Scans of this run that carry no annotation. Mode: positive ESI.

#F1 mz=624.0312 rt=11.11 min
mz,intensity
353.9617,5
413.9771,5
455.9873,7
475.9927,4
477.9904,11
540.0037,9
558.0237,7
622.0275,100

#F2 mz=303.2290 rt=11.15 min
mz,intensity
105.0686,13
107.0835,15
109.1032,14
119.0857,13
131.0897,12
135.1142,22
136.9242,12
145.0981,30
147.1150,21
149.1317,16
154.0914,16
158.1046,13
160.1205,13
162.1365,13
171.1189,15
173.1321,21
174.1371,12
175.1516,13
180.9280,13
181.1277,15
196.8994,14
199.1455,20
221.1486,37
229.1933,12
243.2151,17
285.2211,13
291.1715,13
303.2299,100

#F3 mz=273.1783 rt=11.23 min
mz,intensity
120.0957,9
128.0600,9
149.1245,8
154.0742,11
155.0859,9
158.1022,9
158.9592,9
159.0270,10
165.9447,8
169.1038,9
170.1085,8
171.1119,9
176.9375,9
183.1299,8
195.0718,9
198.1331,9
209.9928,10
212.2080,19
217.8636,10
230.2187,40
231.2160,8
232.9296,10
235.1306,9
244.1078,10
248.2305,16
257.2496,10
271.2068,19
273.1814,100

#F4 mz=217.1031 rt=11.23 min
mz,intensity
100.9862,13
107.9648,9
111.1121,8
128.9489,12
134.0840,10
135.9247,8
138.0000,12
138.1356,12
147.0007,9
160.9830,10
161.1019,15
167.9763,9
170.1046,14
173.0752,15
173.1040,13
179.1070,12
182.1145,15
183.0114,7
185.9742,5
193.1945,15
211.2056,22
212.2044,10
217.1055,100

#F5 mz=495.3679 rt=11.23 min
mz,intensity
106.0625,19
132.9847,21
136.9336,17
165.1279,22
215.0439,17
229.2151,25
248.1794,18
257.1666,17
266.1989,29
267.1617,55
269.0783,22
271.1291,22
275.2032,19
275.7034,21
285.1732,84
303.1850,100
346.6519,20
362.2865,20
366.8395,19
371.2964,51
371.8038,17
372.3072,16
380.3016,34
380.8062,21
384.7474,18
460.2747,20
470.3331,20
493.3277,17

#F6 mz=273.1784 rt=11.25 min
mz,intensity
137.0989,11
137.1316,11
143.0057,15
147.1140,10
149.0588,8
159.1298,9
160.1180,6
176.1072,8
186.1316,7
191.9599,8
195.2024,14
197.1313,13
212.2034,18
214.0876,5
214.9184,6
217.0916,12
217.2002,10
221.8325,8
229.2156,8
230.2207,12
238.0757,9
241.1873,9
248.2576,6
255.2043,10
271.1356,8
271.2011,9
271.3290,8
273.1789,100

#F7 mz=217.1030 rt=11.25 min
mz,intensity
109.9904,7
117.0401,8
123.1111,9
135.1022,8
144.9663,7
146.9958,9
152.0993,12
152.1705,14
155.0912,12
164.0861,11
164.8671,4
173.1092,12
179.1144,13
211.2050,32
212.2106,8
217.1055,100

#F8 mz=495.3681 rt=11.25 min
mz,intensity
132.9961,24
184.0683,24
235.1460,24
239.9434,23
243.2906,23
248.1855,29
248.2671,28
257.1857,29
266.1968,55
267.1662,60
269.1537,20
285.1714,42
303.1835,100
304.1430,21
305.1852,24
313.1992,23
321.1881,27
354.8929,22
371.3021,23
380.2904,23
395.1340,21
403.1378,24
417.2612,20
441.2444,24
443.2827,31
492.3069,22
493.3273,23
495.3722,24

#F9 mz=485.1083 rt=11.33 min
mz,intensity
135.0060,9
153.1047,7
171.9718,6
256.8473,8
272.9473,6
336.8066,5
339.1995,8
357.1683,7
387.8645,8
403.9930,8
406.8582,4
421.8632,4
425.0002,5
429.1418,5
434.2151,10
441.3527,10
445.3556,6
462.1247,5
476.6899,5
482.0014,4
482.4778,6
482.5172,4
483.3131,10
483.3569,9
485.1134,100

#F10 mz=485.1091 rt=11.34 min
mz,intensity
135.0004,9
170.1161,8
176.9692,8
205.9030,6
221.0121,10
262.9175,11
267.8618,10
332.1043,5
335.9891,10
338.9175,8
340.8658,7
341.2918,8
348.9305,8
369.3364,9
371.7653,12
386.3062,9
410.9633,8
417.7978,7
424.1966,6
439.9951,12
445.2709,8
445.3419,8
447.2511,6
469.3319,6
470.4233,7
477.8466,7
482.2595,7
485.1126,100

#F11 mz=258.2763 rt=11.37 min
mz,intensity
111.0700,19
114.9480,17
130.1153,19
132.0910,15
132.9272,19
137.0336,34
167.1415,26
177.1228,28
180.0376,17
218.9370,16
230.9774,20
241.9606,20
256.2654,53
258.2764,100

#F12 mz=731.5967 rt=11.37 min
mz,intensity
97.1002,13
153.1590,9
174.1292,10
184.0712,100
185.0761,21
270.9847,11
277.9117,9
314.2704,11
347.8941,9
349.2317,10
365.1374,9
371.8727,10
375.8710,11
405.2743,9
419.3002,11
437.1651,9
466.8904,11
578.8911,11
587.5616,10
589.5587,18
590.5566,12
591.5616,24
673.2961,12
701.4131,13
703.1219,9
714.1735,9
729.5042,15
731.6003,41

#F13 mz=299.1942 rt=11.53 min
mz,intensity
101.0582,9
107.9648,10
137.1316,10
139.0564,12
141.0535,11
163.1543,10
164.1855,11
170.0851,8
189.9221,9
193.0033,8
215.1460,9
219.2228,10
220.2111,11
234.0304,12
237.2218,13
238.2201,9
241.1132,9
256.2387,8
257.2400,10
274.2446,9
275.0989,11
275.2508,7
277.0499,10
279.0776,9
284.1038,8
297.2170,8
297.2445,9
299.1958,100

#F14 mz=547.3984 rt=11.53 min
mz,intensity
139.0024,8
167.1390,11
172.1365,10
213.1830,13
220.9619,11
237.2167,8
257.1028,10
269.0423,9
282.9510,11
291.1580,8
293.1778,78
311.1896,100
312.1963,45
313.1939,11
329.1660,15
329.1995,39
330.2008,23
331.2346,8
370.2130,10
372.0953,13
373.8367,8
402.7343,11
420.2424,12
420.2914,12
429.8270,11
491.3448,8
545.3964,18
547.4022,19

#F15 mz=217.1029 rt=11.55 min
mz,intensity
93.0677,8
111.0680,9
116.9669,5
127.1719,9
128.9873,10
135.1184,8
144.0954,12
145.9528,7
146.9934,8
149.1512,3
174.9973,6
217.1048,100

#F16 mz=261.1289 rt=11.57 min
mz,intensity
128.9872,8
161.1219,7
164.9667,9
175.9936,9
177.0778,12
177.1625,9
193.1446,10
199.0781,12
203.1451,9
204.1357,14
204.9703,6
213.1219,9
219.9807,5
222.0815,14
222.1883,8
225.1021,11
228.0949,14
258.9569,6
259.2067,8
259.2900,5
261.1294,100

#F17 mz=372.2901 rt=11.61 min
mz,intensity
96.0872,5
109.1012,4
145.0333,8
160.9703,5
239.1762,5
252.1896,8
268.2977,17
269.3099,6
273.2039,7
283.0345,6
283.2422,4
286.8812,5
288.1264,5
296.9630,7
305.1572,5
311.1839,5
326.2842,6
335.8687,5
339.0054,8
354.1808,9
355.2682,17
356.2718,8
357.2549,5
360.0251,8
370.1822,5
370.2702,6
370.3583,10
372.2937,100

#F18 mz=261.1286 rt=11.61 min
mz,intensity
134.0793,12
147.0802,12
157.9720,11
158.9591,11
176.9586,8
203.1366,11
216.1191,13
219.0636,7
222.1823,6
225.0841,13
245.0320,9
258.9504,6
259.0930,23
259.2131,9
259.2917,15
261.1288,100

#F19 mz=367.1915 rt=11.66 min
mz,intensity
97.9671,11
107.0897,12
110.9716,12
138.0514,12
151.1485,13
154.9450,13
159.0069,12
175.1484,15
184.0739,21
187.0205,11
189.1194,13
191.0346,12
205.0416,12
209.0506,15
223.0466,13
224.0374,12
233.2182,11
299.1519,13
299.1932,12
309.2141,11
313.2342,11
316.0018,15
325.2169,12
328.2315,12
332.7177,16
356.0825,14
365.1371,22
367.1966,100

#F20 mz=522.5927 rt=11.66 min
mz,intensity
200.0679,5
205.1186,10
219.0697,8
270.3176,9
271.3159,10
313.2131,8
367.1902,7
373.1982,9
375.8944,9
383.3472,9
384.3453,10
404.1615,8
435.1771,10
453.0616,8
461.3341,6
474.9583,6
483.9352,9
497.7935,10
501.2095,12
506.4226,11
508.3727,8
520.1656,7
520.2656,6
520.3064,8
520.6106,6
522.5929,100

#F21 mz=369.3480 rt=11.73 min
mz,intensity
95.0861,36
99.0248,36
119.0814,40
123.1199,46
149.1414,37
164.9284,45
170.1213,57
174.9522,53
175.1471,60
182.1884,50
193.1861,40
203.1820,40
226.9961,39
233.2242,39
250.2528,40
268.3036,43
281.9474,45
309.2163,63
311.2471,36
317.2057,66
326.3159,36
327.2325,36
328.9998,42
337.9986,42
346.0813,46
350.0281,41
367.1519,59
369.3512,100

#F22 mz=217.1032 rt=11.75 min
mz,intensity
93.0658,8
170.1498,7
217.1036,100

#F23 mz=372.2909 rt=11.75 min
mz,intensity
99.0277,9
101.0301,9
108.0950,7
116.0538,17
131.0910,9
148.1150,9
161.1269,8
162.1314,8
180.1712,7
202.9664,8
242.9863,9
246.9235,8
269.3034,8
272.9441,7
284.9059,9
288.9310,8
313.9388,7
314.8773,9
332.2022,7
332.8264,8
333.2477,8
338.0060,11
341.8586,7
351.8922,8
369.3555,14
370.3531,11
370.3865,9
372.2933,100

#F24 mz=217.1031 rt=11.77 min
mz,intensity
128.9875,7
129.0573,7
133.0627,8
135.1022,13
136.0105,10
137.0244,8
155.0341,10
166.0164,12
176.1072,9
177.0990,14
187.0423,16
197.0559,9
197.1649,7
209.0709,9
215.1577,9
217.1036,100

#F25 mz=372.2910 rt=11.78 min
mz,intensity
98.1030,9
101.0402,9
109.1031,9
123.0779,11
147.1178,11
148.1167,11
149.1366,10
154.9400,9
164.1549,10
203.1395,10
205.1926,9
215.0643,10
215.1869,9
217.1980,9
223.0673,10
247.9347,11
268.2974,9
283.2386,9
305.2443,10
330.9774,10
338.9836,10
355.2635,10
357.2889,10
361.2044,11
370.2630,13
370.3597,18
370.7569,11
372.2917,100

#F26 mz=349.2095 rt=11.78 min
mz,intensity
93.0696,10
143.1080,12
165.9831,9
176.8951,9
187.0178,8
192.1033,10
265.1198,7
278.9213,6
288.1502,11
288.2515,8
301.1343,6
304.8966,6
305.2512,6
306.2395,9
308.3223,7
309.2208,25
310.2180,9
311.1945,7
311.2519,9
327.2268,9
329.8234,6
331.7273,11
343.1906,10
344.1957,10
347.1855,8
347.2448,9
347.3302,7
349.2104,100

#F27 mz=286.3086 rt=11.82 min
mz,intensity
107.0918,5
110.1052,5
111.1204,7
117.0659,5
125.0998,5
131.0819,6
133.0971,4
133.9641,4
134.1047,7
135.0809,7
135.1345,4
138.1332,5
140.9496,6
151.1142,7
157.0952,6
163.1085,7
165.1355,6
170.1239,6
188.1503,7
189.1275,6
189.1608,6
198.9097,5
217.0857,7
231.1771,5
232.1707,6
243.2409,5
263.8898,5
286.3083,100

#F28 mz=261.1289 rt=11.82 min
mz,intensity
136.9219,62
149.1293,55
159.1122,54
184.8765,70
185.0822,81
201.1531,38
202.1394,57
203.1418,76
207.1301,61
207.9041,78
215.9378,91
222.0966,61
238.1217,68
243.0578,100
244.9884,78
258.2848,59
259.1106,50
259.2836,57

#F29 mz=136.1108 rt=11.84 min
mz,intensity
91.0550,7
93.0754,6
106.0658,12
117.0594,7
119.0684,7
120.0798,12
121.0879,34
122.0688,3
122.0918,8
132.0773,8
134.0942,15
136.1122,100

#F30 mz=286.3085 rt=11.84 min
mz,intensity
95.0869,5
105.0686,5
109.0615,4
128.9488,3
133.1017,3
135.0826,9
137.0966,5
153.8865,2
159.1198,4
160.9198,5
175.1181,4
185.1346,8
197.1313,4
199.1287,4
200.9160,4
213.1655,4
225.1625,5
225.2183,6
242.2486,3
243.2398,5
250.9522,5
262.2371,6
265.9792,4
267.1522,4
269.3035,2
286.3094,100

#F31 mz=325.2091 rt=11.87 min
mz,intensity
95.0868,11
135.1206,10
142.0789,10
143.1103,11
172.9546,9
187.0612,5
193.0699,8
223.0939,11
244.2350,7
255.1087,11
256.9238,8
269.1564,5
271.2370,7
285.2755,8
286.2881,5
286.3117,12
309.1438,6
312.0761,8
313.7343,7
317.1984,6
325.2102,100

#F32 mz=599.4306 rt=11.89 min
mz,intensity
175.1311,10
214.0728,7
226.0912,9
280.9822,9
303.2132,7
319.1945,42
319.2574,9
320.1913,15
321.1984,6
321.2233,9
322.2372,10
325.2094,7
337.1665,7
337.2025,100
338.2107,12
355.2098,11
357.1719,6
387.1513,6
416.2490,7
428.3010,8
431.1725,8
461.1779,9
463.3489,8
466.8599,7
488.3224,7
514.2628,11
546.1917,8
583.4197,8

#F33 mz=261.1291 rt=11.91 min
mz,intensity
108.9970,10
109.0988,9
119.0835,8
123.1242,8
174.9916,8
184.8764,10
220.9351,7
222.1792,11
223.0998,8
245.2251,6
246.1110,8
251.9873,10
259.2797,10
261.1299,100

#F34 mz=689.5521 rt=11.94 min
mz,intensity
98.0991,8
124.9975,9
135.0097,8
155.0069,8
184.0725,100
184.0980,13
184.1953,8
184.8874,10
185.0768,7
243.9336,8
270.9685,10
355.2567,12
363.2878,9
366.1574,8
372.9253,12
376.3189,7
393.3400,8
418.8197,8
419.2108,11
459.8818,8
472.3637,7
553.0231,10
553.4584,12
572.7832,9
577.0159,11
603.9220,8
646.2198,11
689.5513,45

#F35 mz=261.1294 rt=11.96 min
mz,intensity
131.0023,10
136.9336,8
150.9847,8
180.9443,9
190.9274,5
202.1085,9
203.1438,7
219.1140,9
222.1796,8
236.0015,8
245.0759,4
259.0926,7
259.1621,11
261.1300,100

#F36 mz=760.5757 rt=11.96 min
mz,intensity
95.0850,10
136.1128,11
145.0863,15
146.9766,9
184.0730,100
226.9604,10
254.9060,12
256.2643,13
286.9288,10
287.2525,10
324.2094,11
334.8778,12
353.1445,11
369.2068,10
451.7411,16
478.3173,10
494.5532,9
517.1791,10
554.7987,10
555.1503,11
575.4986,10
616.2017,9
688.9934,10
693.4462,12
716.4472,11
722.9609,11
756.5515,10
760.5732,62

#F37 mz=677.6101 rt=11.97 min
mz,intensity
104.1019,7
135.0075,9
139.0565,8
165.0923,8
174.0008,6
184.0726,8
184.8875,7
185.0797,6
251.1732,7
266.9183,7
272.9412,7
280.2693,7
282.2820,7
287.8431,6
336.9241,7
350.3024,100
351.3064,30
352.3162,8
362.9278,7
365.1378,6
437.6989,6
469.3152,6
498.3356,6
519.8801,10
574.7144,7
641.3423,6
642.4971,6
675.4159,6

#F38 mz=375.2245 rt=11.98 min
mz,intensity
110.0970,5
119.0468,6
162.9283,5
220.9443,5
233.1060,4
248.1231,6
269.3071,3
279.0779,4
317.8728,5
319.1764,5
323.1818,4
325.1884,4
335.2749,4
337.2018,4
339.8676,4
355.3096,5
358.2756,5
359.7198,5
373.1947,5
373.2890,4
375.2270,100

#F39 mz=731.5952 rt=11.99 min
mz,intensity
111.1143,9
140.0675,8
184.0737,100
185.0721,9
219.2112,7
231.2077,9
278.9482,8
289.2867,13
306.9752,7
308.2982,7
375.1927,8
398.2222,7
404.0058,9
453.2314,6
469.9666,9
487.0359,7
530.1770,7
573.4746,7
589.5490,14
590.5537,12
591.5344,6
591.5756,10
599.7481,8
648.7982,7
694.4581,7
728.4706,8
729.0635,7
731.5935,26

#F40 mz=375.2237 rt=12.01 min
mz,intensity
146.8994,11
189.1632,8
228.9706,12
229.0067,7
252.2372,6
261.1491,6
265.2431,4
290.9714,8
327.2948,8
334.9760,7
335.2383,9
336.0441,14
337.2163,10
352.8789,7
372.3004,8
372.7794,6
373.2214,7
373.2949,7
375.2246,100

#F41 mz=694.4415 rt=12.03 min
mz,intensity
184.0724,8
297.0422,8
319.2580,9
323.9334,9
337.8745,7
350.3003,9
364.9095,9
369.3521,7
375.2234,10
377.1496,9
378.9141,8
380.2557,8
416.9850,8
462.9472,9
489.8947,10
552.1625,7
562.3478,10
577.8004,7
647.9819,9
651.4388,7
655.4811,7
675.4467,8
683.9613,7
690.5560,10
691.5234,8
692.3196,7
692.5447,9
694.4461,100

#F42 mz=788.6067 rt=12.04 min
mz,intensity
150.9773,8
173.0831,9
184.0727,100
200.8654,6
214.1810,5
226.9513,6
357.0447,8
394.9760,6
397.2893,7
403.8576,7
431.2477,7
435.3324,8
455.2120,7
483.3795,6
495.5759,6
535.3677,5
579.5287,6
586.5930,7
605.5318,6
682.2603,7
697.7291,5
710.0104,7
744.7847,6
784.5489,6
785.6140,6
786.6113,10
786.6494,10
788.6089,36

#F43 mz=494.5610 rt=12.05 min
mz,intensity
171.0260,4
212.9478,4
242.2822,4
243.2908,4
248.9545,4
281.9544,4
285.7971,4
288.9194,4
289.8929,3
310.9140,3
324.9049,5
344.2772,3
352.2773,3
368.9927,3
370.8109,3
393.3206,3
435.3532,2
442.2104,3
452.2785,3
452.9008,4
457.2909,4
457.3292,3
482.7716,4
485.2059,3
492.3073,3
492.3514,9
494.5662,100

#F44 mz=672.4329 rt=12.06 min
mz,intensity
155.0095,13
219.1699,10
251.1133,13
266.2814,12
305.2480,13
310.3177,9
311.2573,24
334.2189,9
341.2043,11
362.2457,12
404.1697,10
431.8514,11
436.8578,11
459.2293,10
462.2881,10
494.9205,10
531.4604,18
538.3236,9
601.8553,10
604.8031,13
612.3295,10
615.3225,10
627.3924,9
627.4472,13
644.8348,9
669.4384,9
670.8598,16
672.4358,100

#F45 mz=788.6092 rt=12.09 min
mz,intensity
97.0984,8
120.0936,11
124.9954,9
184.0738,100
185.0729,10
236.9319,8
244.0986,9
246.0115,9
292.3004,8
307.1635,8
309.9848,8
335.2750,13
390.3070,7
399.7886,11
400.7840,8
403.7898,8
448.8779,7
520.3613,8
635.2484,8
667.9165,9
696.7993,8
715.1854,7
744.0248,8
785.5730,13
785.6433,8
786.6020,30
786.6746,11
788.6092,24

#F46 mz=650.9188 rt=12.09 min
mz,intensity
133.0881,14
153.1272,12
218.9137,12
222.2271,13
232.8873,9
286.2415,10
294.8751,10
300.9241,11
314.8498,10
324.9406,15
329.2458,10
362.9355,16
369.2758,11
412.8179,17
424.7590,9
444.2307,17
507.4785,15
516.8986,13
523.4743,23
524.4830,10
588.3491,13
591.5056,11
644.2893,10
648.4536,9
648.5141,10
649.0517,10
649.3840,18
650.9227,100

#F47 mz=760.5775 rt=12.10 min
mz,intensity
175.0314,5
184.0727,100
185.0734,12
200.9529,7
216.9247,4
288.9381,4
338.8739,5
339.2843,5
379.2086,5
406.8146,4
456.9206,4
466.8608,6
477.3470,4
490.3574,4
546.4858,4
552.4993,5
557.8921,6
598.8417,4
616.8636,5
620.5765,4
623.8231,4
651.4112,5
684.0029,5
686.3785,4
757.1321,4
758.5485,4
760.5878,25

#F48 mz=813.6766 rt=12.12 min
mz,intensity
125.0011,5
184.0738,100
185.0751,7
811.6680,6
813.6875,20

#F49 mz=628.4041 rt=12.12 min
mz,intensity
120.9346,5
133.0856,7
217.9516,6
232.0919,6
254.2831,6
278.1805,8
286.9588,6
288.9311,5
290.8897,7
328.0186,7
347.0705,6
404.9298,7
408.7675,6
424.9635,5
426.2610,6
439.1857,6
481.8445,5
485.1178,8
485.2887,6
497.7177,7
517.8123,6
569.1498,7
589.7394,7
616.0428,5
625.9415,8
626.3951,7
626.4300,5
628.4067,100

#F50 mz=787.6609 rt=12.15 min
mz,intensity
124.9974,7
135.0883,5
146.9765,5
158.9592,5
184.0731,100
185.0755,18
188.0098,5
200.9640,7
216.9245,5
226.0137,5
266.0766,6
272.9804,7
282.2740,5
301.1827,7
332.8883,5
340.3003,5
415.2675,5
515.8985,6
516.9252,5
531.2901,5
538.9374,5
564.8847,5
602.5044,5
652.5948,5
736.4703,5
776.2255,5
784.5873,8
787.6634,12

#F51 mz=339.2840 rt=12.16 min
mz,intensity
200.9640,9
211.1017,4
248.9166,10
251.7632,5
265.9111,8
270.9783,3
275.8255,8
276.9471,5
296.1371,5
296.3084,7
297.2169,8
321.1881,5
337.1028,7
337.1357,7
337.1868,9
337.2322,7
337.2635,5
339.2855,100

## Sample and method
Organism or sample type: Fusobacterium periodonticum
Acquired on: maXis
Preparation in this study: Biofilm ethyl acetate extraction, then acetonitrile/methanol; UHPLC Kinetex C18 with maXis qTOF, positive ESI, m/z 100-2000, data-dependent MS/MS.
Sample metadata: material: biofilm extract
Title: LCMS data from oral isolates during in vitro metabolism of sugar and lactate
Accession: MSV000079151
